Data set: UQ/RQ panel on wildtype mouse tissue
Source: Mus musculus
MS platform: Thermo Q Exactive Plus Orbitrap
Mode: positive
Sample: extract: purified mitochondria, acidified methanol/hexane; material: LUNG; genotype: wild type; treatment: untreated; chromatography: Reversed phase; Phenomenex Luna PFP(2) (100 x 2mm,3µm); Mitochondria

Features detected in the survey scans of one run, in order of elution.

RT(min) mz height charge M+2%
0.04 759.567 1.4e4 - -
0.07 813.536 1.8e4 - -
0.08 703.572 1.4e4 - -
0.09 926.759 1.4e4 - -
0.11 796.580 1.7e4 - -
0.11 720.559 1.5e4 - -
0.13 703.566 1.4e4 - -
0.14 838.540 1.4e4 - -
0.15 604.537 1.4e4 - -
0.16 796.577 1.5e4 - -
0.17 787.612 2.8e4 - -
0.18 754.555 1.5e4 - -
0.19 813.536 1.8e4 - -
0.28 838.537 1.4e4 - -
0.30 813.537 1.6e4 - -
0.32 722.504 1.7e4 - -
0.33 838.536 1.6e4 - -
0.36 813.540 1.8e4 1 -
0.38 681.763 1.7e4 - -
0.38 674.260 1.6e4 - -
0.38 659.587 1.4e4 2 -
0.38 652.245 2.3e4 - -
0.38 813.555 1.5e4 - -
0.38 637.741 1.9e4 - -
0.38 689.100 1.7e4 - -
0.38 726.256 1.6e4 - -
0.38 630.233 1.5e4 - -
0.39 664.620 2.4e4 - -
0.39 682.231 1.9e4 - -
0.39 630.398 1.6e4 - -
0.39 735.263 1.5e4 - -
0.39 699.843 1.4e4 - -
0.39 647.009 2.2e4 - -
0.39 708.846 2.1e4 - -
0.39 673.626 1.9e4 - -
0.39 659.750 1.8e4 - -
0.39 623.063 1.5e4 - -
0.39 608.387 1.6e4 - -
0.39 708.647 1.6e4 - -
0.39 647.411 1.4e4 - -
0.39 699.642 1.4e4 - -
0.39 656.016 2.1e4 - -
0.39 638.406 1.9e4 - -
0.39 691.238 1.8e4 - -
0.39 700.040 1.8e4 - -
0.39 647.211 1.8e4 - -
0.39 691.037 1.8e4 - -
0.39 644.908 1.8e4 3 -
0.39 664.821 1.7e4 - -
0.39 700.243 1.7e4 - -
0.39 673.424 1.7e4 - -
0.39 646.810 1.6e4 - -
0.40 682.426 2.3e4 - -
0.40 629.399 1.8e4 - -
0.40 620.432 1.6e4 - -
0.40 611.791 1.6e4 - -
0.40 656.218 1.4e4 - -
0.40 655.817 1.8e4 - -
0.40 672.178 1.7e4 - -
0.40 650.159 1.4e4 - -
0.40 638.207 2.3e4 - -
0.40 645.076 1.6e4 - -
0.40 620.593 1.4e4 - -
0.40 665.020 1.4e4 - -
0.41 870.708 1.6e4 - -
0.41 683.185 1.5e4 - -
0.41 813.542 1.7e4 - -
0.41 665.474 1.7e4 - -
0.41 629.537 1.9e4 - -
0.42 765.180 4.5e4 1 47
0.43 694.424 2.3e4 - -
0.43 797.109 2.1e4 - -
0.43 837.182 4.2e4 - -
0.43 901.214 3.3e4 - -
0.43 763.122 2.9e4 - -
0.43 823.113 2.3e4 1 -
0.43 791.174 2.1e4 1 -
0.43 783.127 1.7e4 - -
0.43 729.205 5.3e4 1 -
0.43 777.129 3.5e4 1 -
0.43 733.220 3.2e4 - -
0.43 813.532 1.5e4 - -
0.43 751.170 1.5e4 - -
0.43 869.279 2.5e4 - -
0.43 687.425 2.1e4 2 -
0.43 672.914 1.8e4 - -
0.43 628.887 1.5e4 - -
0.44 738.153 5.4e4 - -
0.44 747.150 2.5e4 1 -
0.44 745.177 1.8e4 - -
0.44 665.418 1.6e4 - -
0.44 709.441 1.4e4 2 -
0.44 865.325 3.7e4 1 -
0.44 871.252 3.4e4 1 -
0.44 786.180 2.6e4 - -
0.44 643.401 2.3e4 - -
0.44 956.297 2.1e4 - -
0.44 601.065 1.7e4 - -
0.44 650.898 1.4e4 - -
0.44 622.669 4.8e4 - -
0.44 716.198 4.6e4 - -
0.44 793.729 3.3e4 2 -
0.44 737.159 3.2e4 - -
0.44 734.153 2.7e4 - -
0.44 877.268 2.6e4 - -
0.44 672.411 2.4e4 - -
0.44 621.887 1.7e4 - -
0.44 902.224 1.5e4 - -
0.44 895.244 1.5e4 - -
0.44 964.283 2.4e4 1 -
0.44 780.161 2.2e4 - -
0.44 775.555 2.1e4 - -
0.45 606.367 2.6e4 - -
0.45 621.372 2.0e4 - -
0.45 793.231 5.7e4 - -
0.45 867.283 5.4e4 2 -
0.45 909.268 3.8e4 - -
0.45 889.262 3.2e4 1 52
0.45 716.696 2.3e4 - -
0.45 628.388 2.3e4 - -
0.45 840.562 2.0e4 - -
0.45 623.671 1.8e4 2 -
0.45 718.198 1.6e4 - -
0.45 882.263 2.4e4 - -
0.45 887.258 2.1e4 - -
0.45 786.193 1.9e4 - -
0.45 842.665 1.4e4 - -
0.45 705.717 4.4e4 - -
0.46 714.702 4.4e4 - -
0.46 785.242 3.9e4 2 -
0.46 606.194 1.5e4 - -
0.46 695.206 1.5e4 - -
0.46 796.576 2.9e4 - -
0.46 882.765 2.6e4 - -
0.46 895.701 1.4e4 - -
0.46 839.634 1.6e4 - -
0.47 826.168 2.1e4 - -
0.47 803.678 1.4e4 - -
0.47 629.549 3.1e4 1 -
0.47 706.217 1.5e4 - -
0.47 776.237 1.4e4 - -
0.47 703.577 4.4e4 1 -
0.47 842.678 2.2e4 - -
0.47 705.589 2.1e4 - -
0.47 702.015 2.0e4 - -
0.47 688.523 1.9e4 1 -
0.47 820.611 1.9e4 - -
0.47 600.471 1.9e4 - -
0.47 675.505 1.8e4 - -
0.47 797.584 1.7e4 - -
0.47 616.464 1.6e4 - -
0.47 830.685 1.6e4 - -
0.47 800.636 1.6e4 - -
0.47 660.491 1.5e4 - -
0.47 828.690 1.4e4 - -
0.47 872.717 4.9e4 - -
0.47 801.692 4.4e4 1 -
0.47 832.582 4.1e4 1 -
0.47 838.646 4.0e4 - -
0.47 940.774 3.9e4 - -
0.47 620.442 3.8e4 - -
0.47 860.762 3.3e4 - -
0.47 634.454 3.3e4 1 -
0.47 804.575 3.0e4 - -
0.47 898.739 2.7e4 1 -
0.47 680.490 2.5e4 - -
0.47 848.625 2.3e4 1 -
0.47 757.559 2.3e4 - -
0.47 672.526 2.0e4 - -
0.47 651.533 2.0e4 - -
0.47 841.571 1.5e4 - -
0.48 952.772 6.2e4 1 -
0.48 914.760 5.9e4 1 -
0.48 837.615 5.8e4 - -
0.48 812.504 4.4e4 - -
0.48 700.531 4.4e4 1 96
0.48 858.725 4.2e4 1 -
0.48 941.792 4.1e4 1 -
0.48 912.772 3.7e4 1 -
0.48 892.681 3.7e4 1 -
0.48 978.786 3.6e4 1 -
0.48 671.202 3.6e4 - -
0.48 753.570 3.4e4 - -
0.48 722.504 3.1e4 1 -
0.48 868.669 2.9e4 1 -
0.48 730.562 2.8e4 - -
0.48 894.701 2.7e4 - -
0.48 644.498 2.3e4 1 -
0.48 833.249 2.1e4 3 -
0.48 717.535 1.9e4 - -
0.48 862.630 1.9e4 - -
0.48 924.740 1.6e4 - -
0.48 638.398 1.5e4 - -
0.48 731.595 1.5e4 - -
0.48 679.487 1.5e4 - -
0.48 642.514 1.5e4 - -
0.48 614.483 1.5e4 - -
0.48 780.582 5.7e4 1 -
0.48 827.287 4.5e4 1 -
0.48 851.268 3.6e4 1 -
0.48 796.585 3.3e4 1 -
0.48 743.546 3.1e4 - -
0.48 846.311 3.0e4 1 -
0.48 813.517 2.8e4 - -
0.48 665.472 2.1e4 - -
0.48 829.710 2.1e4 - -
0.48 604.538 2.1e4 - -
0.48 666.246 2.0e4 - -
0.48 967.815 1.7e4 - -
0.48 950.758 1.5e4 - -
0.48 674.511 1.5e4 - -
0.48 754.554 4.0e4 - -
0.48 696.433 3.8e4 1 -
0.48 744.560 2.9e4 - -
0.48 861.750 1.5e4 - -
0.48 976.772 1.5e4 - -
0.48 866.666 2.7e4 - -
0.48 717.201 1.6e4 1 -
0.48 604.360 1.5e4 - -
0.48 692.409 1.5e4 - -
0.49 706.213 2.5e4 - -
0.49 749.188 2.1e4 - -
0.49 648.382 1.8e4 - -
0.49 754.542 4.0e4 1 -
0.49 828.548 2.4e4 - -
0.49 654.131 1.6e4 - -
0.49 772.533 1.5e4 - -
0.49 756.555 4.9e4 - -
0.49 804.563 2.7e4 - -
0.49 762.162 2.1e4 - -
0.49 922.722 2.1e4 - -
0.49 786.189 2.0e4 - -
0.49 910.260 1.6e4 - -
0.49 763.131 1.5e4 - -
0.49 837.182 1.8e4 - -
0.50 603.408 4.1e4 - -
0.50 823.286 4.0e4 - -
0.50 684.207 3.7e4 - -
0.50 686.220 2.6e4 - -
0.50 673.117 6.1e4 - -
0.50 652.207 4.0e4 - -
0.50 657.140 3.2e4 - -
0.50 675.119 2.7e4 - -
0.50 601.190 1.8e4 - -
0.50 736.931 5.3e4 - -
0.50 925.341 4.7e4 - -
0.50 758.237 4.3e4 - -
0.50 687.247 3.9e4 - -
0.50 620.172 3.9e4 - -
0.50 801.305 3.5e4 - -
0.50 600.197 2.9e4 2 -
0.51 864.822 5.9e4 - -
0.51 683.230 4.4e4 - -
0.51 698.310 4.1e4 - -
0.51 984.363 3.8e4 - -
0.51 748.269 3.8e4 - -
0.51 665.239 2.5e4 - -
0.51 659.744 2.2e4 - -
0.51 689.251 2.1e4 - -
0.51 855.824 6.1e4 - -
0.51 975.805 5.6e4 - -
0.51 983.372 5.5e4 - -
0.51 974.959 5.4e4 - -
0.51 786.281 5.1e4 2 -
0.51 974.859 4.4e4 - -
0.51 975.941 4.0e4 - -
0.51 939.863 3.8e4 - -
0.51 769.519 2.3e4 - -
0.51 787.607 4.3e4 - -
0.51 637.340 4.0e4 - -
0.51 995.348 3.1e4 - -
0.51 766.230 2.6e4 - -
0.51 634.133 1.5e4 - -
0.51 988.647 4.4e4 - -
0.51 622.216 4.3e4 2 -
0.51 625.716 3.8e4 - -
0.51 676.717 2.2e4 - -
0.51 970.423 5.6e4 - -
0.51 716.804 4.8e4 - -
0.51 863.297 4.2e4 - -
0.51 741.771 2.2e4 - -
0.51 634.447 1.9e4 - -
0.51 972.685 1.8e4 - -
0.52 732.332 6.2e4 - -
0.52 764.216 6.0e4 - -
0.52 975.051 4.3e4 - -
0.52 994.357 3.6e4 - -
0.52 829.288 3.0e4 - -
0.52 676.228 2.9e4 - -
0.52 614.082 2.1e4 - -
0.52 837.549 2.1e4 - -
0.52 777.217 5.1e4 - -
0.52 760.253 6.0e4 - -
0.52 735.566 4.9e4 - -
0.52 902.770 2.0e4 - -
0.52 722.502 1.9e4 - -
0.52 746.267 3.3e4 - -
0.52 738.017 3.0e4 - -
0.53 752.560 3.5e4 - -
0.53 745.777 2.9e4 - -
0.53 726.541 2.5e4 - -
0.53 739.787 1.9e4 - -
0.53 900.743 5.9e4 - -
0.53 791.555 5.3e4 - -
0.53 836.554 4.6e4 1 -
0.53 636.144 3.0e4 - -
0.53 845.678 2.7e4 - -
0.53 871.702 1.9e4 - -
0.53 780.580 1.9e4 - -
0.53 707.538 1.6e4 - -
0.53 815.693 5.3e4 1 -
0.53 844.690 4.1e4 - -
0.53 887.564 4.0e4 - -
0.53 999.374 2.6e4 - -
0.53 610.183 2.6e4 - -
0.53 722.297 2.4e4 - -
0.53 926.752 2.4e4 - -
0.53 621.172 1.9e4 - -
0.53 748.276 1.8e4 - -
0.53 814.681 1.6e4 - -
0.53 719.173 1.5e4 - -
0.53 765.260 5.4e4 - -
0.53 687.243 4.9e4 - -
0.53 859.118 4.5e4 1 72
0.53 905.595 3.0e4 1 -
0.53 685.204 2.8e4 - -
0.53 742.541 2.4e4 - -
0.53 620.433 2.1e4 - -
0.53 716.525 2.0e4 - -
0.53 945.319 1.9e4 - -
0.53 612.182 1.9e4 - -
0.53 766.254 1.7e4 - -
0.53 678.479 1.4e4 - -
0.54 628.539 4.1e4 1 -
0.54 702.270 3.8e4 1 -
0.54 611.192 3.7e4 - -
0.54 807.170 2.5e4 - -
0.54 680.477 2.4e4 - -
0.54 606.553 1.5e4 - -
0.54 758.223 4.5e4 - -
0.54 843.145 3.7e4 - -
0.54 845.137 2.6e4 - -
0.54 813.191 4.5e4 - -
0.54 710.288 2.7e4 - -
0.54 849.161 2.4e4 - -
0.54 851.159 1.5e4 - -
0.54 707.221 2.8e4 1 -
0.54 611.060 2.5e4 - -
0.54 614.132 2.3e4 - -
0.54 639.164 1.9e4 - -
0.54 641.165 1.7e4 - -
0.55 626.181 4.0e4 - -
0.55 627.172 2.7e4 - -
0.55 677.122 2.1e4 - -
0.55 683.143 2.0e4 - -
0.55 634.114 1.7e4 - -
0.56 715.066 5.1e4 - -
0.56 717.063 3.1e4 - -
0.56 716.026 2.8e4 - -
0.56 718.023 2.7e4 - -
0.56 709.076 2.7e4 - -
0.56 722.020 1.5e4 - -
0.56 714.031 1.4e4 - -
0.56 711.071 4.9e4 - -
0.56 720.020 2.5e4 - -
0.60 784.523 1.4e4 - -
0.61 812.512 2.2e4 - -
0.61 722.502 1.4e4 1 -
0.62 812.523 2.3e4 1 -
0.62 708.504 2.4e4 - -
0.62 837.539 2.9e4 - -
0.63 747.582 1.8e4 - -
0.63 692.520 1.5e4 - -
0.63 718.538 1.4e4 - -
0.63 808.590 1.4e4 - -
0.64 742.540 2.5e4 - -
0.64 846.615 1.6e4 - -
0.65 678.475 1.6e4 1 -
0.65 870.714 1.6e4 - -
0.65 774.542 2.1e4 - -
0.65 748.525 4.0e4 1 -
0.65 716.534 1.8e4 - -
0.65 780.587 1.7e4 - -
0.65 819.596 1.4e4 - -
0.66 621.349 1.8e4 1 -
0.66 816.712 1.7e4 - -
0.66 634.455 1.7e4 - -
0.66 759.571 1.4e4 - -
0.66 807.576 2.6e4 - -
0.66 747.581 1.8e4 - -
0.66 616.465 2.9e4 1 -
0.66 813.683 2.2e4 - -
0.67 846.605 1.7e4 - -
0.67 796.572 1.6e4 - -
0.67 753.564 1.4e4 - -
0.67 911.643 1.4e4 - -
0.68 784.528 3.4e4 1 -
0.69 674.509 2.0e4 1 -
0.69 637.321 1.8e4 - -
0.69 638.325 1.5e4 - -
